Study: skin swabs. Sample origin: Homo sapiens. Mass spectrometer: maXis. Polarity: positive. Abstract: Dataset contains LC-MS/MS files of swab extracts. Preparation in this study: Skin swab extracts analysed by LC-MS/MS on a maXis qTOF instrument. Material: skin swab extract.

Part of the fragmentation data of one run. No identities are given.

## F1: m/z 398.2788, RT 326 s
s (>25%): 101.084 / 110.106 / 133.089 / 136.918 / 157.104 / 171.977 / 172.940 / 219.095 / 246.174 / 287.147 / 295.282 / 307.237 / 317.269 / 337.129 / 337.230 / 345.244 / 353.229 / 355.170 / 357.202 / 357.271 / 360.141 / 365.190 / 372.276 / 379.309 / 383.228 / 396.282 | m (5-25%): 113.070 / 128.091 / 183.172 / 280.157 / 301.214 / 317.215 / 352.230 / 378.159 / 379.245 / 395.309

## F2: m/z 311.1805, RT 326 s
s (>25%): 97.099 / 99.119 / 164.106 / 169.064 / 197.055 / 201.100 / 227.072 / 260.057 / 261.220 / 263.113 / 293.209 / 300.165 | m (5-25%): 112.074 / 207.064 / 208.141 / 265.848 / 271.230 / 272.189 / 309.232

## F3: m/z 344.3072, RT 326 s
s (>25%): 226.216 | m (5-25%): 123.109 / 145.096 / 149.131 / 195.119 / 205.096 / 215.124 / 217.223 / 227.217 / 229.085 / 230.128 / 239.234 / 240.227 / 248.250 / 257.223 / 265.211 / 278.291 / 282.273 / 283.276 / 303.232 / 308.302 / 330.173 / 344.312 | w (<5%): 241.122 / 308.254 / 342.172

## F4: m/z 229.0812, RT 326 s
s (>25%): 105.033 / 151.038 | m (5-25%): 152.042

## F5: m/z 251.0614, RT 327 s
s (>25%): 123.119 / 143.098 / 149.093 / 161.129 / 165.070 / 206.137 / 211.149

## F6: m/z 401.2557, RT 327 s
s (>25%): 105.086 / 113.068 / 113.102 / 158.104 / 177.946 / 185.076 / 200.102 / 202.090 / 226.214 / 227.195 / 243.057 / 248.209 / 256.223 / 263.248 / 270.240 / 292.130 / 305.272 / 337.056 / 337.135 / 341.207 / 355.110 / 359.227 / 360.217 / 365.229 / 380.194 / 397.170 / 399.233 / 399.292 | m (5-25%): 136.927 / 173.056 / 219.095 / 229.920 / 299.192 / 311.272 / 320.225 / 378.163

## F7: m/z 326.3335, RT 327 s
s (>25%): 226.216 | m (5-25%): 145.098 / 227.215 | w (<5%): 95.084 / 113.129 / 123.120 / 127.089 / 128.071 / 198.087 / 199.077 / 211.147 / 217.189 / 235.207 / 245.197 / 248.255 / 261.163 / 265.160 / 265.206 / 285.041 / 299.257 / 300.185 / 300.278 / 302.020 / 309.255 / 319.034 / 322.264 / 324.035 / 324.219

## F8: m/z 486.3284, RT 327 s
s (>25%): 94.068 / 99.077 / 109.100 / 130.045 / 131.077 / 133.084 / 159.107 / 163.096 / 173.074 / 175.090 / 192.048 / 201.168 / 205.164 / 228.116 / 229.087 / 243.143 / 303.912 / 330.683 / 345.055 / 363.191 / 369.005 / 375.291 / 393.318 / 403.079 / 405.310 / 406.178 / 407.492 / 408.294 / 411.323 / 413.333 / 422.193 / 442.314 / 457.327 / 457.352 / 467.345 / 471.339

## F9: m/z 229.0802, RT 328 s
s (>25%): 105.033 / 151.039 | m (5-25%): 152.042 | w (<5%): 151.092

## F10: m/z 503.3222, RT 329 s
s (>25%): 189.160 / 393.320 / 411.326 / 457.331 / 458.339 | m (5-25%): 133.093 / 161.135 / 173.106 / 173.132 / 177.113 / 187.149 / 191.180 / 192.048 / 199.151 / 201.167 / 202.121 / 203.180 / 204.184 / 205.160 / 223.170 / 233.099 / 235.175 / 251.044 / 341.244 / 347.189 / 362.196 / 376.205 / 376.307 / 394.312 / 412.334 / 421.304 / 439.322 / 451.145 / 457.391 / 458.387 / 459.335

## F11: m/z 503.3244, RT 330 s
s (>25%): 187.148 / 411.323 / 457.329 / 458.339 | m (5-25%): 89.059 / 153.090 / 177.161 / 189.162 / 199.148 / 201.168 / 223.164 / 235.172 / 255.209 / 261.183 / 262.187 / 325.222 / 393.315 / 394.316 / 395.319 / 412.327 / 439.321 / 440.323 / 467.328 / 485.328 | w (<5%): 173.132 / 181.124 / 183.115 / 203.174 / 215.172 / 247.173 / 278.209 / 301.190 / 313.231 / 375.306 / 397.316 / 468.316

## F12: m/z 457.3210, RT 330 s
s (>25%): 187.147 / 189.166 / 393.312 / 411.323 / 412.327 / 439.324 | m (5-25%): 135.080 / 140.069 / 155.139 / 159.117 / 163.154 / 167.109 / 173.135 / 177.158 / 188.146 / 191.125 / 195.123 / 198.151 / 201.126 / 201.155 / 203.181 / 215.182 / 231.188 / 234.150 / 237.177 / 247.176 / 345.169 / 375.173 / 376.133 / 378.318 / 378.356 / 394.337 / 411.221 / 438.356 / 438.377 / 440.324

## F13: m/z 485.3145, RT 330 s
s (>25%): 177.167 / 393.318 / 411.326 / 412.321 / 439.317 / 457.330 | m (5-25%): 95.085 / 119.086 / 121.107 / 141.066 / 145.102 / 151.032 / 155.106 / 175.099 / 177.110 / 183.100 / 187.146 / 193.126 / 201.162 / 209.150 / 215.145 / 215.181 / 219.141 / 220.176 / 223.173 / 231.114 / 235.169 / 239.163 / 240.180 / 247.161 / 262.186 / 267.202 / 309.218 / 437.244 / 440.339 / 467.302

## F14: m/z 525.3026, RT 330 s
s (>25%): 81.072 / 117.090 / 131.083 / 133.082 / 143.108 / 143.135 / 180.102 / 193.059 / 203.178 / 217.088 / 251.195 / 254.254 / 263.203 / 269.179 / 295.206 / 297.241 / 307.279 / 355.171 / 371.259 / 372.675 / 394.262 / 394.316 / 398.176 / 411.319 / 429.229 / 439.255 / 445.322 / 457.332 / 457.442 / 471.366 / 487.348 / 489.335 / 495.286 / 506.389 / 522.331 / 523.339

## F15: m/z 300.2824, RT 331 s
s (>25%): 282.278 | m (5-25%): 252.265 / 264.262 / 283.278 | w (<5%): 95.082 / 102.059 / 104.073 / 107.081 / 135.119 / 151.114 / 174.137 / 191.099 / 193.121 / 201.162 / 209.085 / 211.206 / 217.123 / 233.149 / 237.160 / 245.219 / 251.125 / 253.196 / 254.196 / 255.179 / 255.212 / 256.208 / 263.229 / 265.191 / 265.251 / 267.178 / 282.748 / 283.170 / 283.331 / 284.287 / 284.327 / 297.712

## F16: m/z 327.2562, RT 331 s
s (>25%): 226.216 | m (5-25%): 121.099 / 145.098 / 179.090 / 211.098 / 215.126 / 231.234 / 247.117 / 248.259 / 268.259 / 275.203 / 281.145 / 283.167 / 285.265 / 299.267 / 300.282 / 304.059 / 306.116 / 309.105 / 325.145 / 325.178 | w (<5%): 226.915 / 227.150 / 227.215 / 228.218 / 233.062 / 256.157 / 286.916 / 291.199

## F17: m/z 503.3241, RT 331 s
s (>25%): 187.147 / 215.180 / 260.173 / 411.328 / 457.325 / 458.336 | m (5-25%): 133.084 / 149.023 / 166.099 / 175.092 / 175.141 / 183.115 / 189.170 / 201.165 / 204.120 / 205.164 / 217.156 / 221.121 / 226.162 / 235.170 / 247.171 / 308.120 / 311.156 / 329.248 / 357.171 / 362.123 / 377.299 / 393.311 / 394.330 / 432.797 / 440.195 / 459.366 / 493.298 / 500.252 / 500.401 / 501.305

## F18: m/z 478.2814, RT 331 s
s (>25%): 306.278 / 307.280 | m (5-25%): 87.080 / 177.116 / 199.152 / 207.011 / 207.133 / 220.026 / 225.108 / 235.146 / 243.162 / 300.171 / 305.055 / 305.958 / 307.249 / 328.143 / 331.125 / 339.163 / 351.194 / 398.222 / 418.200 / 419.294 / 422.305 / 423.092 / 437.194 / 441.256 / 441.284 / 441.320 / 458.380 / 459.284 / 459.340 / 461.334 / 463.197 / 463.378 / 476.260 / 478.277

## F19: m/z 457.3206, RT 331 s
s (>25%): 187.145 / 441.297 | m (5-25%): 95.082 / 149.132 / 163.146 / 173.132 / 190.169 / 192.183 / 201.166 / 223.169 / 233.151 / 253.194 / 255.176 / 273.177 / 295.141 / 311.239 / 315.189 / 323.265 / 335.236 / 351.272 / 369.225 / 369.293 / 393.319 / 394.134 / 395.294 / 396.135 / 399.178 / 405.227 / 407.763 / 411.328 / 413.303 / 423.285 / 439.294 / 439.358 / 455.347 / 457.322

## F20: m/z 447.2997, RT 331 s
s (>25%): 95.047 / 116.072 / 125.098 / 133.091 / 181.125 / 189.128 / 195.138 / 200.037 / 245.133 / 257.151 / 274.170 / 292.155 / 301.158 / 301.220 / 303.161 / 314.223 / 349.299 / 382.146 / 383.115 / 393.282 / 407.083 / 407.129 / 411.290 / 425.134 / 429.232 / 429.298 / 430.303 / 431.291 / 445.158 / 445.313 / 445.394 | m (5-25%): 199.101 / 262.010 / 319.139 / 331.155 / 338.226

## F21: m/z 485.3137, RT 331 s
s (>25%): 85.100 / 99.117 / 101.056 / 109.106 / 155.136 / 187.152 / 191.172 / 203.180 / 229.112 / 235.166 / 257.003 / 272.127 / 288.161 / 298.243 / 327.275 / 339.210 / 341.175 / 346.226 / 349.219 / 362.329 / 365.256 / 371.219 / 393.312 / 403.284 / 405.327 / 406.357 / 411.323 / 428.140 / 433.217 / 438.269 / 451.327 / 459.358 / 469.325 / 482.288 / 483.351 / 483.794

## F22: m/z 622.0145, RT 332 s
s (>25%): 89.061 / 117.090 / 125.095 / 133.084 / 161.979 / 163.073 / 177.110 / 184.034 / 205.047 / 221.139 / 248.944 / 249.186 / 267.933 / 276.204 / 277.090 / 290.001 / 302.081 / 325.163 / 343.120 / 381.166 / 393.976 / 397.164 / 398.092 / 413.995 / 427.150 / 435.196 / 456.262 / 457.702 / 475.993 / 517.128 / 539.997 / 567.068 / 589.263 / 601.920 / 619.377 / 620.361

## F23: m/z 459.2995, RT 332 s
s (>25%): 187.148 / 395.295 / 441.300 / 442.303 | m (5-25%): 163.146 / 201.163 / 247.166 / 285.187 / 369.280 / 377.277 / 379.261 / 396.308 / 397.275 / 397.308 / 423.288 | w (<5%): 161.129 / 190.161 / 202.165 / 207.173 / 215.182 / 221.155 / 225.162 / 231.137 / 239.179 / 331.180 / 335.272 / 351.268 / 361.296 / 378.292 / 378.323 / 393.275 / 424.290 / 439.287 / 439.356 / 457.311 / 457.347

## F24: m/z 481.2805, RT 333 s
s (>25%): 85.068 / 131.086 / 133.091 / 137.091 / 141.091 / 178.114 / 183.113 / 223.078 / 227.070 / 230.150 / 245.050 / 266.174 / 285.252 / 286.107 / 307.304 / 311.192 / 319.204 / 337.107 / 339.251 / 383.286 / 401.289 / 402.230 / 402.289 / 415.209 / 419.259 / 428.292 / 432.260 / 432.777 / 438.312 / 441.183 / 445.276 / 451.230 / 478.395 / 479.125 / 479.195 / 479.234

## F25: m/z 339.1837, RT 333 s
s (>25%): 321.176 / 339.189 | m (5-25%): 127.076 / 246.230 / 250.980 / 275.267 / 317.189 / 321.262 / 322.183 / 337.168 | w (<5%): 167.104 / 179.153 / 195.104 / 199.151 / 211.174 / 230.123 / 245.228 / 257.226 / 258.225 / 270.137 / 273.214 / 277.222 / 291.241 / 295.040 / 295.197 / 298.207 / 301.220 / 321.707 / 337.027 / 337.079 / 337.223

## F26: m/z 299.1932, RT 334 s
s (>25%): 211.146 / 253.195 / 254.197 | m (5-25%): 159.117 / 171.119 / 197.130 / 239.142 / 281.188 | w (<5%): 115.074 / 133.081 / 133.101 / 134.102 / 154.082 / 155.085 / 159.957 / 167.085 / 169.102 / 173.137 / 182.117 / 183.116 / 185.135 / 195.116 / 197.094 / 198.136 / 199.148 / 210.136 / 213.164 / 225.163 / 238.222 / 240.157 / 253.160 / 257.248 / 259.198 / 263.195 / 266.026 / 280.149

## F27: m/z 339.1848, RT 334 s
s (>25%): 321.183 / 322.184 | m (5-25%): 98.988 / 109.099 / 182.115 / 255.211 / 296.151 / 299.201 / 303.219 / 304.232 / 319.223 / 337.239 | w (<5%): 189.160 / 245.235 / 277.202 / 283.179 / 330.210

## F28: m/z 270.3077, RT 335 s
s (>25%): 97.098 / 107.083 / 158.035 / 165.165 / 195.136 / 195.171 / 197.134 / 209.164 / 211.158 | m (5-25%): 186.221

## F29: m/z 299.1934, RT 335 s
s (>25%): 253.193 / 254.199 | m (5-25%): 100.079 / 101.060 / 104.070 / 107.077 / 112.087 / 133.092 / 155.082 / 159.114 / 171.117 / 174.144 / 183.116 / 197.130 / 201.132 / 211.146 / 212.147 / 217.133 / 221.140 / 223.153 / 239.145 / 239.199 / 239.236 / 245.225 / 257.252 / 258.159 / 263.180 / 277.212 / 281.202 / 282.307 / 297.240 | w (<5%): 117.055 / 173.136 / 185.131 / 198.133 / 253.255

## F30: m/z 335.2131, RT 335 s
s (>25%): 259.172 / 335.217 | m (5-25%): 89.058 / 109.096 / 117.071 / 123.121 / 135.116 / 159.117 / 177.097 / 179.106 / 189.110 / 193.121 / 199.101 / 201.135 / 201.162 / 203.139 / 207.138 / 213.166 / 225.160 / 232.140 / 235.121 / 243.209 / 247.172 / 249.154 / 250.150 / 253.194 / 254.194 / 260.175 / 271.206 / 289.219 / 290.220 / 299.207 / 316.203 / 317.215 / 319.222 / 333.192

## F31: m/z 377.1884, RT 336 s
s (>25%): 297.240 | m (5-25%): 217.097 / 264.063 / 298.241 / 299.243 / 318.222 / 332.279 / 350.219 / 358.285 | w (<5%): 169.085 / 171.175 / 265.180 / 297.205 / 301.057 / 335.231 / 339.161 / 357.284 / 375.297

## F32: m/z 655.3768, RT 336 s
s (>25%): 97.063 / 133.098 / 155.068 / 166.107 / 175.036 / 179.117 / 179.133 / 193.052 / 193.128 / 210.119 / 239.134 / 267.226 / 302.071 / 334.184 / 336.218 / 337.234 / 339.243 / 355.175 / 375.315 / 377.221 / 385.089 / 413.333 / 446.356 / 453.276 / 535.636 / 557.366 / 559.395 / 569.306 / 575.358 / 576.422 / 618.263 / 640.411 / 640.453 / 641.467 / 653.393 / 653.871

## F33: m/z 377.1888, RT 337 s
s (>25%): 297.240 | m (5-25%): 278.246 / 294.163 / 298.243 | w (<5%): 163.113 / 167.058 / 226.256 / 233.017 / 245.183 / 259.173 / 262.127 / 297.821 / 297.935 / 298.209 / 299.255 / 313.254 / 319.230 / 358.291 / 363.310 / 375.324

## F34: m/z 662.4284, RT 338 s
s (>25%): 89.061 / 102.070 / 129.088 / 133.089 / 167.178 / 177.109 / 199.093 / 223.167 / 229.127 / 242.245 / 248.086 / 252.165 / 254.245 / 258.276 / 267.235 / 292.234 / 293.100 / 299.197 / 320.226 / 339.254 / 339.705 / 350.262 / 369.744 / 415.245 / 447.350 / 525.221 / 541.367 / 542.398 / 563.389 / 568.434 / 581.417 / 598.229 / 631.295 / 653.440 / 660.246 / 660.483

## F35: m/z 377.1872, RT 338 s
s (>25%): 297.240 | m (5-25%): 238.251 / 298.238 | w (<5%): 117.092 / 185.148 / 195.137 / 204.124 / 211.207 / 241.251 / 272.208 / 272.231 / 274.247 / 281.260 / 297.299 / 298.187 / 299.253 / 305.212 / 314.257 / 316.276 / 317.215 / 319.250 / 323.195 / 335.167 / 336.156 / 358.299

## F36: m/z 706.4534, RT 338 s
s (>25%): 89.061 / 133.087 / 133.966 / 139.074 / 175.100 / 178.111 / 193.046 / 206.060 / 219.059 / 228.119 / 240.173 / 268.238 / 271.147 / 297.241 / 302.084 / 309.193 / 317.655 / 333.204 / 349.185 / 355.208 / 369.167 / 370.202 / 385.173 / 399.186 / 400.191 / 408.741 / 412.368 / 433.148 / 485.103 / 526.438 / 536.398 / 585.388 / 585.423 / 619.273 / 703.316 / 703.611

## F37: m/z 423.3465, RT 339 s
s (>25%): 320.295 / 341.265 / 342.270 | m (5-25%): 203.180 / 221.068 / 239.173 / 297.239 / 321.296 / 323.207 / 421.220 | w (<5%): 173.153 / 183.098 / 195.117 / 217.074 / 218.001 / 249.147 / 257.180 / 280.954 / 297.274 / 300.174 / 314.277 / 315.268 / 340.201 / 341.805 / 342.169 / 343.052 / 343.149 / 343.270 / 347.014 / 357.226 / 364.756 / 377.193 / 378.197 / 381.038 / 421.268

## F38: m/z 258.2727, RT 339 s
s (>25%): 240.267 / 256.297

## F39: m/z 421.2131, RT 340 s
s (>25%): 341.264 | m (5-25%): 314.271 / 320.298 / 323.252 / 339.246 / 342.266 / 343.263 | w (<5%): 135.115 / 159.117 / 171.152 / 205.140 / 213.251 / 221.158 / 224.127 / 239.142 / 283.185 / 297.247 / 299.183 / 301.195 / 345.173 / 356.675 / 374.195 / 377.193 / 377.270 / 380.125 / 398.227 / 399.107 / 405.307 / 419.222

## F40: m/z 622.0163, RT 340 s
s (>25%): 102.066 / 115.110 / 117.089 / 133.085 / 155.180 / 159.139 / 173.078 / 191.093 / 207.117 / 209.085 / 220.152 / 237.082 / 248.975 / 251.129 / 272.092 / 280.082 / 305.300 / 313.214 / 315.194 / 323.114 / 325.137 / 365.259 / 453.470 / 494.398 / 525.389 / 539.304 / 542.290 / 542.421 / 543.440 / 554.282 / 603.401 / 618.430 / 619.273 / 619.407 / 620.232 / 620.444
